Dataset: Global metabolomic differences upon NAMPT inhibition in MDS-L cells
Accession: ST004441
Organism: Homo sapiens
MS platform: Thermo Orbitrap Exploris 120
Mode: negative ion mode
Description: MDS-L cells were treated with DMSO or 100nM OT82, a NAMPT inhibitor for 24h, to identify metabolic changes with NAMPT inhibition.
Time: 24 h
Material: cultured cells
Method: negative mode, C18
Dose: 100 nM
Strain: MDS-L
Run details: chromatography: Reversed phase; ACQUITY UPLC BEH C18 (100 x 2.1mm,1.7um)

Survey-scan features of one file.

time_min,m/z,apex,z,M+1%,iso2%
3.81,122.970,9.8e4,-,-,-
3.81,240.908,9.5e4,-,-,-
3.81,154.947,7.1e4,-,-,-
3.81,199.134,7.0e4,-,-,-
3.81,271.192,5.6e4,-,-,-
3.81,130.087,5.0e4,-,-,-
3.81,215.165,4.9e4,-,-,-
3.81,501.665,4.5e4,-,-,-
3.81,142.979,4.3e4,-,-,-
3.81,252.874,3.7e4,-,-,-
3.81,299.186,3.3e4,-,-,-
3.81,292.900,3.2e4,-,-,-
3.81,282.948,3.2e4,-,-,-
3.81,433.344,2.8e4,-,-,-
3.81,213.150,3.0e5,1,12,-
3.81,176.949,2.5e5,-,-,-
3.81,96.976,1.8e5,-,-,-
3.81,156.997,1.2e5,-,-,-
3.81,236.916,1.1e5,-,-,-
3.81,285.207,8.9e4,-,-,-
3.81,227.165,6.6e4,-,-,-
3.81,290.903,6.2e4,-,-,-
3.81,219.864,4.5e4,-,-,-
3.81,129.092,4.1e4,-,-,-
3.81,165.940,4.0e4,-,-,-
3.81,229.181,3.9e4,-,-,-
3.81,216.909,3.5e4,-,-,-
3.81,283.191,3.1e4,-,-,-
3.81,185.046,3.0e4,-,-,-
3.81,199.061,2.5e4,-,-,-
3.82,143.108,1.0e5,-,-,-
3.82,313.239,7.7e4,-,-,-
3.82,346.056,6.6e4,-,-,-
3.82,243.197,6.1e4,-,-,-
3.82,163.941,5.7e4,-,-,-
3.82,311.223,4.6e4,-,-,-
3.82,158.993,4.2e4,-,-,-
3.82,215.056,3.9e4,-,-,-
3.82,232.091,3.3e4,-,-,-
3.82,143.035,3.1e4,-,-,-
3.82,93.001,2.8e4,-,-,-
3.82,164.072,2.7e4,-,-,-
3.82,132.929,3.1e5,-,-,-
3.82,116.934,3.0e5,-,-,-
3.82,157.123,2.9e5,1,12,-
3.82,327.254,1.0e5,-,-,-
3.82,146.926,9.5e4,-,-,-
3.82,241.181,5.7e4,-,-,-
3.82,339.200,5.4e4,-,-,-
3.82,341.270,4.8e4,-,-,-
3.82,328.984,2.7e4,-,-,-
3.82,133.014,1.1e5,-,-,-
3.82,204.904,4.8e4,-,-,-
3.82,426.022,4.2e4,-,-,-
3.82,329.233,3.1e4,-,-,-
3.82,202.903,2.8e4,-,-,-
3.82,233.103,2.7e4,-,-,-
3.83,240.871,2.1e5,-,-,-
3.83,160.893,2.0e5,-,-,-
3.83,159.894,1.8e5,-,-,-
3.83,255.197,1.1e5,-,-,-
3.83,339.796,5.7e4,-,-,-
3.83,147.030,5.3e4,-,-,-
3.83,198.905,3.2e4,-,-,-
3.83,302.917,3.2e4,-,-,-
3.83,171.139,3.1e5,-,-,-
3.83,162.893,2.7e5,-,-,-
3.83,156.895,1.5e5,-,-,-
3.83,237.871,1.3e5,-,-,-
3.83,164.896,1.1e5,-,-,-
3.83,158.893,1.0e5,-,-,-
3.83,242.873,9.0e4,-,-,-
3.83,239.871,8.7e4,-,-,-
3.83,236.870,8.1e4,-,-,-
3.83,336.796,5.5e4,-,-,-
3.83,369.301,5.4e4,-,-,-
3.83,148.924,4.2e4,-,-,-
3.83,300.098,3.1e4,-,-,-
3.84,340.796,1.4e5,-,-,-
3.84,238.870,1.4e5,-,-,-
3.84,271.228,1.4e5,1,19,-
3.84,234.872,1.2e5,-,-,-
3.84,338.795,1.1e5,-,-,-
3.84,342.798,5.3e4,-,-,-
3.84,585.365,3.8e4,-,-,-
3.84,337.797,8.8e4,-,-,-
3.84,334.798,8.6e4,-,-,-
3.84,185.155,7.4e4,-,-,-
3.84,383.317,4.3e4,-,-,-
3.85,269.212,1.6e5,1,18,-
3.85,258.913,3.7e4,-,-,-
3.86,78.959,3.0e5,-,-,-
3.86,99.006,2.0e5,-,-,-
3.86,931.599,3.3e4,-,-,-
3.86,380.935,2.6e4,-,-,-
3.86,143.916,4.1e4,-,-,-
3.86,177.903,3.2e4,-,-,-
3.87,88.988,8.6e4,-,-,-
3.87,364.961,4.6e4,-,-,-
3.87,244.095,3.7e4,-,-,-
3.87,178.973,1.8e5,-,-,-
3.87,411.348,2.8e4,-,-,-
3.87,135.895,1.5e5,-,-,-
3.87,199.170,1.3e5,-,-,-
3.87,282.958,9.8e4,-,-,-
3.87,297.244,6.8e4,-,-,-
3.88,227.202,8.2e4,-,-,-
3.88,198.918,7.5e4,-,-,-
3.88,78.959,3.5e5,-,-,-
3.88,456.846,4.7e4,-,-,-
3.88,66.018,3.4e4,-,-,-
3.89,176.936,9.2e4,-,-,-
3.89,260.976,1.0e5,-,-,-
3.89,401.302,4.3e4,-,-,-
3.89,320.914,3.6e4,-,-,-
3.89,173.009,3.4e4,-,-,-
3.90,196.904,6.3e4,-,-,-
3.90,299.259,3.6e4,-,-,-
3.90,253.217,3.0e4,-,-,-
3.90,178.884,2.7e4,-,-,-
3.90,213.186,4.6e4,-,-,-
3.90,318.891,3.4e4,-,-,-
3.90,336.878,3.3e4,-,-,-
3.91,336.887,8.9e4,-,-,-
3.91,137.892,5.0e4,-,-,-
3.91,132.900,6.7e4,-,-,-
3.91,436.813,4.7e4,-,-,-
3.91,342.895,3.7e4,-,-,-
3.91,440.872,2.5e4,-,-,-
3.91,192.911,2.3e5,-,-,-
3.91,174.947,1.9e5,-,-,-
3.91,434.864,3.7e4,-,-,-
3.91,238.901,3.0e4,-,-,-
3.92,314.905,8.1e4,-,-,-
3.92,339.003,5.7e4,-,-,-
3.92,200.955,5.5e4,-,-,-
3.92,338.836,5.0e4,-,-,-
3.92,358.869,4.7e4,-,-,-
3.92,350.860,3.9e4,-,-,-
3.92,273.883,8.1e4,-,-,-
3.92,176.895,6.8e4,-,-,-
3.93,154.928,5.1e4,-,-,-
3.93,82.954,3.5e4,-,-,-
3.93,192.911,2.2e5,-,-,-
3.94,274.872,6.4e4,-,-,-
3.94,260.892,4.0e4,-,-,-
3.94,274.887,3.7e4,-,-,-
3.94,316.844,3.1e4,-,-,-
3.94,236.887,1.2e5,-,-,-
3.94,118.952,3.6e4,-,-,-
3.95,356.846,4.9e4,-,-,-
3.95,191.020,4.1e4,-,-,-
3.95,97.041,3.0e4,-,-,-
3.96,216.928,1.7e5,-,-,-
3.96,478.828,2.8e4,-,-,-
3.96,156.925,2.7e4,-,-,-
3.96,217.854,2.9e5,1,8,-
3.96,298.932,8.1e4,-,-,-
3.96,296.820,1.1e5,1,27,-
3.96,372.809,3.9e4,-,-,-
3.97,218.852,7.5e4,-,-,-
3.97,161.100,6.4e4,-,-,-
3.97,76.970,3.8e4,-,-,-
3.97,96.960,2.2e5,-,-,-
3.97,316.854,9.8e4,-,-,-
3.97,316.890,9.8e4,-,-,-
3.97,197.895,8.2e4,-,-,-
3.98,154.928,6.4e4,-,-,-
3.99,214.859,1.4e5,-,-,-
3.99,118.927,1.7e5,-,-,-
3.99,438.761,2.7e4,1,43,-
4.00,136.962,4.0e4,-,-,-
4.00,340.872,2.6e4,-,-,-
4.00,318.802,5.5e4,-,-,-
4.00,257.846,3.1e4,-,-,-
4.00,292.837,1.0e5,-,-,-
4.00,416.779,2.9e4,-,-,-
4.01,315.894,2.7e4,-,-,-
4.04,89.024,1.5e5,-,-,-
4.04,154.928,5.0e4,-,-,-
4.05,316.779,4.3e4,-,-,-
4.06,96.960,2.1e5,-,-,-
4.06,116.934,4.8e4,-,-,-
4.06,317.890,2.6e4,-,-,-
4.06,97.041,4.3e4,-,-,-
4.08,256.846,1.4e5,-,-,-
4.09,272.820,4.2e4,-,-,-
4.11,156.921,7.5e4,-,-,-
4.13,121.030,7.9e4,-,-,-
4.15,99.009,3.3e4,-,-,-
4.16,160.038,5.2e4,-,-,-
4.18,196.895,1.3e5,-,-,-
4.19,109.041,9.8e4,-,-,-
4.19,118.927,1.3e5,-,-,-
4.19,201.906,3.3e4,-,-,-
4.20,121.030,7.0e4,-,-,-
4.22,127.040,2.8e4,-,-,-
4.22,240.947,2.7e4,-,-,-
4.23,263.013,2.6e4,-,-,-
4.23,364.961,3.5e4,-,-,-
4.23,368.977,4.0e4,-,-,-
4.24,98.025,1.8e5,-,-,-
4.24,109.041,9.2e4,-,-,-
4.24,392.938,3.7e4,-,-,-
4.24,386.943,3.2e4,-,-,-
4.24,166.994,1.0e5,-,-,-
4.24,434.949,2.9e4,-,-,-
4.25,223.020,3.7e4,-,-,-
4.25,376.907,2.7e4,-,-,-
4.25,410.904,2.7e4,-,-,-
4.26,124.002,3.1e4,-,-,-
4.26,164.957,3.5e4,-,-,-
4.27,121.030,6.9e4,-,-,-
4.27,127.040,3.3e4,-,-,-
4.30,86.025,8.0e4,-,-,-
4.30,121.030,7.2e4,-,-,-
4.31,65.015,2.3e5,-,-,-
4.31,91.030,6.8e4,-,-,-
4.31,96.960,1.3e5,-,-,-
4.32,106.041,1.5e5,-,-,-
4.32,109.041,1.0e5,-,-,-
4.32,121.030,7.5e4,-,-,-
4.33,122.036,2.7e4,-,-,-
4.34,127.040,3.2e4,-,-,-
4.34,96.960,1.3e5,-,-,-
4.36,124.040,6.9e4,-,-,-
4.36,127.040,3.3e4,-,-,-
4.38,121.030,8.5e4,-,-,-
4.40,160.893,1.0e5,-,-,-
4.40,86.025,8.7e4,-,-,-
4.40,97.041,8.6e4,-,-,-
4.40,124.040,6.7e4,-,-,-
4.40,94.030,3.3e4,-,-,-
4.41,96.960,1.2e5,-,-,-
4.41,109.041,1.0e5,-,-,-
4.41,122.036,2.5e4,-,-,-
4.43,136.892,1.1e5,-,-,-
4.43,118.927,1.0e5,-,-,-
4.43,122.036,3.4e4,-,-,-
4.45,86.025,9.8e4,-,-,-
4.45,121.030,8.7e4,-,-,-
4.46,115.051,1.1e5,-,-,-
4.50,109.041,1.0e5,-,-,-
4.50,122.036,2.8e4,-,-,-
4.50,87.009,8.1e4,-,-,-
4.50,124.040,7.4e4,-,-,-
4.51,159.894,1.1e5,-,-,-
4.52,121.030,8.3e4,-,-,-
4.54,127.040,3.9e4,-,-,-
4.55,78.959,8.9e4,-,-,-
4.55,94.030,3.1e4,-,-,-
4.56,109.041,9.6e4,-,-,-
4.56,124.040,7.7e4,-,-,-
4.57,162.893,1.7e5,-,-,-
4.57,121.030,8.2e4,-,-,-
4.58,109.041,8.9e4,-,-,-
4.59,96.960,1.3e5,-,-,-
4.59,121.030,7.8e4,-,-,-
4.60,143.035,2.6e4,-,-,-
4.61,96.960,1.2e5,-,-,-
4.61,89.024,1.2e5,-,-,-
4.62,125.036,3.1e4,-,-,-
4.62,160.893,1.1e5,-,-,-
4.63,109.041,9.7e4,-,-,-
4.68,160.893,1.0e5,-,-,-
4.68,94.030,2.7e4,-,-,-
4.70,124.040,7.3e4,-,-,-
4.71,78.959,8.2e4,-,-,-
4.71,127.040,3.8e4,-,-,-
4.71,94.030,3.5e4,-,-,-
4.73,118.927,9.3e4,-,-,-
4.73,94.030,3.2e4,-,-,-
4.74,166.994,9.0e4,-,-,-
4.76,97.041,1.2e5,-,-,-
4.76,107.025,3.0e4,-,-,-
4.77,121.030,9.5e4,-,-,-
4.78,124.040,7.8e4,-,-,-
4.80,160.893,1.1e5,-,-,-
4.80,124.040,8.0e4,-,-,-
4.81,87.009,8.8e4,-,-,-
4.81,118.016,3.1e4,-,-,-
4.82,97.041,1.0e5,-,-,-
4.83,103.004,7.0e4,-,-,-
4.84,121.030,8.2e4,-,-,-
4.84,87.045,6.1e4,-,-,-
4.86,143.035,2.6e4,-,-,-
4.88,85.004,1.0e5,-,-,-
4.89,121.030,9.0e4,-,-,-
4.89,124.040,8.0e4,-,-,-
4.90,127.040,3.6e4,-,-,-
4.91,121.030,9.8e4,-,-,-
4.91,109.041,8.8e4,-,-,-
4.91,143.035,2.6e4,-,-,-
4.92,124.040,7.6e4,-,-,-
4.92,118.016,2.6e4,-,-,-
4.95,127.040,3.3e4,-,-,-
4.96,124.040,7.1e4,-,-,-
4.96,109.041,6.5e4,-,-,-
4.98,162.893,1.3e5,-,-,-
